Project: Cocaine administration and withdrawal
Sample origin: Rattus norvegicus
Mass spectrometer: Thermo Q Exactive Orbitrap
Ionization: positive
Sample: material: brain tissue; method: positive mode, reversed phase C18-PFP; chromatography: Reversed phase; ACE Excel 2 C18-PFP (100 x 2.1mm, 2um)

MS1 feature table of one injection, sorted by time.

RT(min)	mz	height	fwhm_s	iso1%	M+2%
4.54	991.2	5.4e4	4	-	-
4.54	947.3	4.4e4	2	-	-
4.54	813.5	3.4e4	3	-	-
4.54	568.7	2.9e4	3	-	-
4.55	890.1	8.2e4	3	-	-
4.55	889.4	6.7e4	3	-	-
4.55	827.6	5.7e4	3	-	-
4.55	821.8	5.5e4	3	-	-
4.55	902.2	4.1e4	3	-	-
4.55	822.5	4.0e4	3	-	-
4.55	925.1	4.0e4	4	-	-
4.55	903.1	4.0e4	5	56	-
4.55	900.1	3.8e4	2	80	-
4.55	566.8	3.6e4	2	-	-
4.55	886.3	3.2e4	3	-	-
4.55	585.3	2.8e4	3	-	-
4.55	961.0	2.7e4	4	-	-
4.55	993.0	2.6e4	3	-	-
4.55	895.3	7.5e4	3	63	-
4.55	595.1	7.0e4	2	-	-
4.55	832.8	5.5e4	4	73	-
4.55	902.7	5.0e4	3	-	-
4.55	582.0	4.5e4	3	-	-
4.55	908.2	4.4e4	3	75	-
4.55	584.2	3.4e4	2	-	-
4.55	591.0	3.2e4	3	-	-
4.55	578.0	2.9e4	2	-	-
4.55	835.8	2.7e4	3	-	-
4.55	829.7	2.6e4	3	-	-
4.55	336.1	2.6e4	3	-	-
4.56	596.6	4.3e4	3	-	-
4.56	918.9	4.3e4	1	-	-
4.56	840.6	3.3e4	3	-	-
4.56	910.5	3.3e4	3	79	-
4.57	606.0	7.0e4	3	-	-
4.57	816.9	5.1e4	2	-	-
4.57	597.6	4.3e4	2	24	-
4.57	489.9	2.9e4	3	-	-
4.57	617.1	4.1e4	2	-	-
4.57	607.5	3.8e4	3	-	-
4.57	588.9	2.8e4	3	-	-
4.58	627.9	5.0e4	2	-	-
4.58	339.0	2.9e4	3	-	-
4.59	317.3	4.0e4	4	-	-
4.59	254.2	3.1e4	3	-	-
4.59	316.2	3.0e4	3	-	-
4.60	624.0	3.9e4	2	35	29
4.60	640.1	3.4e4	2	-	-
4.60	506.6	2.7e4	4	-	-
4.60	650.1	8.8e4	2	30	-
4.60	515.1	5.1e4	2	42	-
4.60	635.0	3.0e4	2	48	-
4.60	121.8	2.6e4	3	-	-
4.61	983.5	1.1e5	4	-	-
4.61	524.5	3.5e4	3	53	-
4.61	520.5	3.0e4	3	-	-
4.61	641.6	2.6e4	3	-	-
4.62	657.0	3.5e4	2	-	-
4.62	661.2	3.4e4	2	-	-
4.62	254.9	2.6e4	4	-	-
4.63	905.4	3.8e4	3	-	-
4.63	532.9	3.6e4	4	-	-
4.63	538.1	3.2e4	1	-	-
4.63	672.2	3.1e4	3	-	-
4.63	539.9	3.0e4	3	-	-
4.63	541.4	4.2e4	3	48	-
4.63	536.4	3.4e4	5	-	-
4.63	533.3	3.0e4	3	-	-
4.63	544.4	2.9e4	3	-	-
4.63	534.5	2.7e4	2	-	-
4.64	548.8	5.5e4	2	-	-
4.64	545.2	3.8e4	1	-	-
4.64	674.8	2.9e4	3	37	-
4.64	683.3	2.9e4	2	51	-
4.65	550.2	5.6e4	4	-	-
4.66	568.8	5.4e4	2	49	-
4.66	693.9	4.4e4	2	-	-
4.66	567.5	4.2e4	3	-	-
4.66	208.1	3.4e4	5	-	-
4.66	716.4	3.0e4	4	-	-
4.66	567.9	5.9e4	3	-	-
4.66	553.9	3.4e4	2	-	-
4.67	194.8	6.0e4	4	-	-
4.67	722.7	4.1e4	3	-	-
4.67	571.9	4.0e4	2	-	-
4.67	591.0	3.9e4	2	-	-
4.67	963.9	3.4e4	2	-	-
4.67	959.0	2.9e4	4	-	-
4.67	575.3	2.8e4	3	-	-
4.67	586.8	2.6e4	3	-	-
4.68	594.4	7.7e4	2	-	-
4.68	587.7	5.2e4	4	-	-
4.68	577.0	4.3e4	4	49	-
4.68	580.0	3.6e4	2	-	-
4.68	924.9	3.2e4	2	-	-
4.68	580.6	2.9e4	3	-	-
4.68	585.4	9.5e4	3	-	-
4.68	204.3	7.8e4	2	-	-
4.68	603.5	5.8e4	4	-	-
4.68	595.3	5.1e4	2	51	-
